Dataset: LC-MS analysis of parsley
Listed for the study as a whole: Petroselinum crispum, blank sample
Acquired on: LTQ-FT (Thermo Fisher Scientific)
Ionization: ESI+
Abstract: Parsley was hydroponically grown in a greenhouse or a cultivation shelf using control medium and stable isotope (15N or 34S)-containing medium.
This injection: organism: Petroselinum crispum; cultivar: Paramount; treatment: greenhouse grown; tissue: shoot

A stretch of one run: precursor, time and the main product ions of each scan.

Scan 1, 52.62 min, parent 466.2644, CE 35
strong (>30%): 287.1148 269.1223
medium (5-30%): 457.8138 449.1443 448.4332 317.1639 295.0404 294.1335 258.8608 257.1064 251.1448 239.1611 233.1707 221.1353 215.1844 179.0579 173.0912 137.0846
weak (<5%): 313.1149 298.9990 281.1148 263.1161 222.8814 177.0249 175.0672 162.9984 155.0312 146.9545

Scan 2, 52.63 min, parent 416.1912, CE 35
strong (>30%): 402.1175 399.3759 398.1800 397.2836 388.3898 380.3179 371.2863 189.9072 133.1569
medium (5-30%): 406.7273 393.7002 379.4312 374.2619 373.2023 358.2016 356.3908 331.0751 326.0073 323.1277 312.3739 297.3212 267.1318 245.0688 213.2442 189.1252 185.0990 176.9907 164.0728

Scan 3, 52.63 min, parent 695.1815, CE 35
strong (>30%): 565.1924 317.1466 316.0903 315.1341
medium (5-30%): 611.1584 610.3597 564.3621 563.2696 521.2062 479.2204 301.1065 300.1163 299.0968
weak (<5%): 679.1898 653.1394 547.2392 520.3351 478.2040 477.1276

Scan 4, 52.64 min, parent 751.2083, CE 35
strong (>30%): 520.0529 519.0702 272.1448 271.0452
medium (5-30%): 504.2378 503.1839
weak (<5%): 734.0748 716.0355 666.1774 590.3820 434.0228 433.1154 314.2213 313.2038 232.9447

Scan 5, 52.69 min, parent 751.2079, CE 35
strong (>30%): 519.0707 271.0864
medium (5-30%): 503.1574 433.1057
weak (<5%): 665.0674 475.1024 313.1732 233.1151

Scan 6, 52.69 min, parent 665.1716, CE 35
strong (>30%): 533.0764 271.0615
weak (<5%): 633.1427 433.0929

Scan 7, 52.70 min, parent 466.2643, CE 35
strong (>30%): 456.9828 449.3536 447.7845 287.2098 259.0677
medium (5-30%): 457.8478 451.5123 422.4135 413.7170 409.2238 406.3120 389.1423 341.3228 321.2324 317.3141 299.3030 295.0364 284.0308 279.1441 277.1638 271.1156 266.9478 257.2583 251.1236 233.2943 221.0526 215.0485 172.9653

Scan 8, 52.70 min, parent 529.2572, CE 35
strong (>30%): 511.3176 471.2662
medium (5-30%): 400.2438 382.0639 261.2438
weak (<5%): 466.1085 453.3001 341.9219 279.0593 251.1861 249.1573

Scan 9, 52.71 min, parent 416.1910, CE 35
strong (>30%): 398.2627 295.2251
medium (5-30%): 402.3850 400.4352 399.1309 397.2342 389.2107 388.0923 381.1179 380.2072 370.1259 368.2556 360.1721 355.9253 353.2039 349.2751 317.3271 284.0655 272.8770 271.2573 249.9969 241.1333 226.0099 216.9942 209.0841 199.0564 175.8152 133.0731

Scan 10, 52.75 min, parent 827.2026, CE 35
strong (>30%): 519.1068 271.0029
medium (5-30%): 433.1144
weak (<5%): 741.1187 651.1196 579.0845 561.1591 475.1651 291.1735

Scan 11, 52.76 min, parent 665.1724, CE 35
strong (>30%): 533.1673 271.0296
weak (<5%): 565.1412 433.0308

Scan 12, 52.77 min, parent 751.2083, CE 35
strong (>30%): 520.1053 519.1081 272.1143 271.0630
medium (5-30%): 504.2917 503.2659 434.1381 433.0247 233.1609
weak (<5%): 666.1052 665.2007 590.3756 475.4290 301.1286 234.1822

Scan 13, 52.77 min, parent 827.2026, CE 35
strong (>30%): 520.1625 519.0706 272.0656 271.0633
medium (5-30%): 580.2249 434.0393 433.1501 291.1532
weak (<5%): 809.9247 742.0435 704.0866 652.1164 562.2330 558.2716 476.0802 313.1938

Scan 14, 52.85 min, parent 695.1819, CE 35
strong (>30%): 563.0468 315.1297
medium (5-30%): 299.0809
weak (<5%): 609.1750 519.1341 477.0906 447.2636

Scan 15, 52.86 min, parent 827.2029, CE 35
strong (>30%): 519.0861 271.0874
medium (5-30%): 433.1299
weak (<5%): 740.9572 651.1600 579.0824 557.1390 291.0867

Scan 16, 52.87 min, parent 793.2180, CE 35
strong (>30%): 519.1082 271.0262
medium (5-30%): 433.0989
weak (<5%): 775.1626 707.0430 545.1281 501.1348 475.0112

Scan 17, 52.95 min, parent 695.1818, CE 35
strong (>30%): 563.0498 315.1465
medium (5-30%): 299.1137
weak (<5%): 447.1196

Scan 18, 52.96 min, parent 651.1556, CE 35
strong (>30%): 519.1363 271.0441
weak (<5%): 565.1115 475.1348 433.0675

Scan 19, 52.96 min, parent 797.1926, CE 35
strong (>30%): 519.0688 271.0639
medium (5-30%): 549.1176 433.1282
weak (<5%): 710.9644 651.1901 475.0891 261.0739

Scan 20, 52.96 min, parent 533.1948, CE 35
strong (>30%): 523.6400 515.3274 489.4821 271.0966
medium (5-30%): 524.8463 516.3051 514.7061 503.3527 498.3868 487.3206 483.2791 453.3035 446.3388 411.1910 403.3813 402.7656 401.1891 371.4238 359.1794 353.1116 327.3613 295.1590 285.1818 280.1827 257.3126 255.0556 248.1156 221.2433

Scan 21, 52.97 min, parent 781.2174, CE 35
strong (>30%): 549.1805 301.0932
medium (5-30%): 463.0571 286.0283
weak (<5%): 695.1032 533.2370 531.1802 505.1984 258.0785

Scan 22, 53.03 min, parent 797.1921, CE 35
strong (>30%): 519.0609 271.1180
medium (5-30%): 433.1099
weak (<5%): 711.0411 651.0836 549.1588 475.1859 261.1910

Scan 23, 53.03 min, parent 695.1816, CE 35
strong (>30%): 563.0521 315.1185
medium (5-30%): 299.0630
weak (<5%): 447.2676

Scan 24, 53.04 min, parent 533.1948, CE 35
strong (>30%): 523.9548 515.3699 403.1694 270.9821 261.0996
medium (5-30%): 524.8832 518.2888 515.9768 514.7122 508.7053 505.7500 490.1458 489.2141 484.6669 429.0637 422.0443 399.0837 387.6796 384.0403 371.1525 351.4238 327.3093 321.3510 315.2005 285.2108 271.8037 269.1805 255.2667

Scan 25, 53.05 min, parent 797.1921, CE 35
strong (>30%): 520.0822 519.0935 272.1972 271.0450
medium (5-30%): 550.1142 434.0711
weak (<5%): 780.0458 712.0880 652.1180 651.0772 549.1451 476.2485 475.1041 433.0638 313.3089 261.0684

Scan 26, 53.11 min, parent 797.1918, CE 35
strong (>30%): 519.0760 271.1052
medium (5-30%): 433.0526
weak (<5%): 711.1158 651.1635 549.1926 475.0945 261.1713

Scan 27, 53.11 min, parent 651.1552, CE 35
strong (>30%): 519.1318 271.0632
medium (5-30%): 565.0035 433.1031
weak (<5%): 475.0792 403.1505

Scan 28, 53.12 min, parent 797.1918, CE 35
strong (>30%): 520.0913 519.1423 272.0721 271.0577
medium (5-30%): 550.0858 434.1436 433.0359
weak (<5%): 780.1653 711.9886 652.1281 549.0472 476.1810 475.1132 403.1646 261.1178

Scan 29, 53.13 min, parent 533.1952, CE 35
strong (>30%): 514.8157 403.2226 285.1489 271.2188
medium (5-30%): 515.5610 508.3404 501.8661 497.3483 489.1044 487.1115 480.3340 452.4302 447.1989 443.4335 433.0366 386.4116 371.0518 369.3392 364.7856 336.8135 322.8692 309.0405 302.1736 283.3204 261.2561 258.0075 245.1994 197.2455

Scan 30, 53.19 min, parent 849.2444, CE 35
strong (>30%): 831.2281 519.0712 271.1274
medium (5-30%): 830.5714 787.0860 583.0558 565.1210 432.9946
weak (<5%): 813.0582 795.1479 601.2401 475.0778

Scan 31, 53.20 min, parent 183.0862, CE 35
strong (>30%): 164.9806 147.0010
medium (5-30%): 128.9698
weak (<5%): 141.9867 111.0181 98.9866 68.9240

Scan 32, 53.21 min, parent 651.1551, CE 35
strong (>30%): 520.0727 272.0724 271.1654
medium (5-30%): 566.0500 519.0616 434.1564
weak (<5%): 634.1805 565.1997 476.2017 433.0905

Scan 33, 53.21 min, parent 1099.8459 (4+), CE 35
strong (>30%): 1407.4717 1364.8196 1327.1187 1278.0688 1235.3774 1191.7706 1185.7527 1168.0374 1138.9102 1132.9423 1053.3767
medium (5-30%): 1237.4724 1227.4539 1226.6455 1162.1508 1072.3868 1071.7112 1052.7388 1015.5107 981.4731 980.5612 911.3553 893.4801 822.5066 818.5358 691.4485 563.3320 416.1884

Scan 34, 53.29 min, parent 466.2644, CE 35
strong (>30%): 448.2881 295.0518 287.0872 269.1671
medium (5-30%): 449.1709 447.5117 431.2246 423.3121 422.1837 395.2740 317.0772 304.3648 276.7197 271.0511 257.2664 251.1367 239.1437 233.1041 221.0930 203.1564 197.1330 193.1270 187.1684 175.0580 173.1762 159.0897 155.0624 149.0150

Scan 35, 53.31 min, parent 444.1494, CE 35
strong (>30%): 427.2455 391.0114 287.0357 245.0912 203.0547
medium (5-30%): 435.4734 429.4164 425.4081 416.2114 409.0278 385.2658 380.9904 373.1490 305.0057 269.1980 265.9034 230.9645 221.0264 191.0958 189.1332 151.1069
weak (<5%): 444.1502 420.2887 339.1629 257.1625 179.0477 174.9536 130.9007

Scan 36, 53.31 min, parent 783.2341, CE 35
strong (>30%): 765.2618 746.7360 696.7993 651.1085 629.1022 575.0671 551.0670 550.2369 535.1483 519.1384 517.0522 499.1085 345.2618 302.0736 301.1873 271.0459
medium (5-30%): 747.4214 739.2084 729.2428 593.2374 577.2992 559.2899 549.2363 522.8618 435.3019 403.2523 381.1950 287.0635

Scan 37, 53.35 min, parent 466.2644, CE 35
strong (>30%): 448.4121 295.0807 287.1931 269.1578 258.9803 251.1730
medium (5-30%): 449.3903 422.4200 408.3408 381.1217 334.1923 316.7814 281.0934 277.1024 258.2293 256.9682 239.0702 233.1501 221.1087 215.0174 203.0993 197.0485 193.0037 179.0713 175.1216 161.0304 153.1112 149.1122

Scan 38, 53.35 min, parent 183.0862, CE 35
strong (>30%): 164.9742 146.9680
medium (5-30%): 141.9154 129.0533
weak (<5%): 111.0113 99.0145 68.9691

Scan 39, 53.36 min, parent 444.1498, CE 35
strong (>30%): 426.9385 391.1176 286.9672 203.0824
medium (5-30%): 425.2844 414.1851 413.4277 373.0013 305.2102 269.1156 244.9816 230.9781 220.9338 201.1173 191.0916 188.9488 178.9177 151.0478 145.0405
weak (<5%): 408.9916 380.9494 325.3906 309.1064 308.2018 248.1083 235.0429 186.9934 147.0663

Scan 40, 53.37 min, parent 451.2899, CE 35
strong (>30%): 433.3038 407.0386
medium (5-30%): 444.2844 435.4915 434.4572 427.8258 423.4697 415.1054 409.2413 405.7937 393.2644 389.4774 370.9552 364.7043 361.2569 332.0394 324.8348 313.2742 307.3076 295.2704 289.2941 282.7726 271.2847 266.1243 253.1548 242.9329 241.1622 235.1996

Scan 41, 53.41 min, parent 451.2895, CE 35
strong (>30%): 434.2762 433.1635 407.1617 383.6949 269.3130
medium (5-30%): 441.9850 441.1371 436.1790 428.4795 423.2013 420.9067 410.2622 406.2218 405.3570 393.3996 391.4607 371.2512 367.1102 343.0010 329.0451 287.1396 273.1260 271.9779 271.2268 257.0828 240.7995 217.0661 212.1029

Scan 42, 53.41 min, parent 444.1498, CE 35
strong (>30%): 427.2606 426.3942 408.7614 390.8883 287.1348 245.0513 221.1315 203.0330 188.9690
medium (5-30%): 434.9448 402.0452 400.3609 399.0371 388.4660 381.1160 380.2781 373.2988 343.3336 322.9544 304.8227 269.0410 266.0183 248.2569 230.9424 213.0015 191.1840 178.9583 150.9826

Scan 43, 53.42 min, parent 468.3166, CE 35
strong (>30%): 450.2754 303.1707
medium (5-30%): 459.8542 453.6671 451.2536 436.5027 425.3565 424.4674 422.1028 409.3235 402.4536 381.2112 371.2328 351.1855 289.1714 273.1981
weak (<5%): 433.2560 423.5176 414.3905 410.4565 388.3087 333.2667 320.3369 297.0024 296.2372 218.2024 217.0504 182.1217

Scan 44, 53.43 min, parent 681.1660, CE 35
strong (>30%): 549.0558 301.0443
medium (5-30%): 595.0478 463.1161 286.1375
weak (<5%): 663.1450 505.0688 433.1049 258.0938

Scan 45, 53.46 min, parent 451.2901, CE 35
strong (>30%): 433.2744 419.0290 408.6563 407.3161
medium (5-30%): 442.0153 434.0991 424.0389 405.1260 393.4427 391.4632 386.3272 375.2998 373.4029 363.1014 354.3554 286.9529 285.3031 283.1222 271.0255 270.1740 267.2637 253.3090 250.8698 231.0616 185.0817 177.2299 169.0281 147.0887

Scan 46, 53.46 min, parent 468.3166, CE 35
strong (>30%): 450.2598 424.2949 303.1977
medium (5-30%): 458.8518 454.3848 451.8444 451.1333 436.2483 427.1585 420.0175 410.4862 409.3710 407.8322 403.8584 402.8458 382.3265 295.2301 289.2037 280.9930 269.8585 266.9291 227.1434 221.1092 201.8431 171.1814 166.0888 137.1393
weak (<5%): 330.0834

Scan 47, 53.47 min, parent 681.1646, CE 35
strong (>30%): 549.1058 301.0963
medium (5-30%): 595.0855 286.0542
weak (<5%): 662.9437 505.0899 463.0349 433.1074 258.1276

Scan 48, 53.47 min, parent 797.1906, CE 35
strong (>30%): 519.0561 271.0854
medium (5-30%): 549.2100 261.1026
weak (<5%): 779.1957 778.2951 433.0585 403.1661 367.0906 313.1334

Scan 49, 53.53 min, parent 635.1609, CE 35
strong (>30%): 503.0757 255.0546
medium (5-30%): 616.2278 417.0975
weak (<5%): 617.2360 598.3271 549.0085 459.1434 387.1894 301.1144

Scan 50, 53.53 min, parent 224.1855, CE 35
strong (>30%): 207.0550
medium (5-30%): 206.0166
weak (<5%): 208.0509 182.8806 163.9261

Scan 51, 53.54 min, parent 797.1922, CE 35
strong (>30%): 519.0887 271.0149
medium (5-30%): 549.0864
weak (<5%): 779.1948 778.3967 433.1129 403.0937 313.2035 261.1157
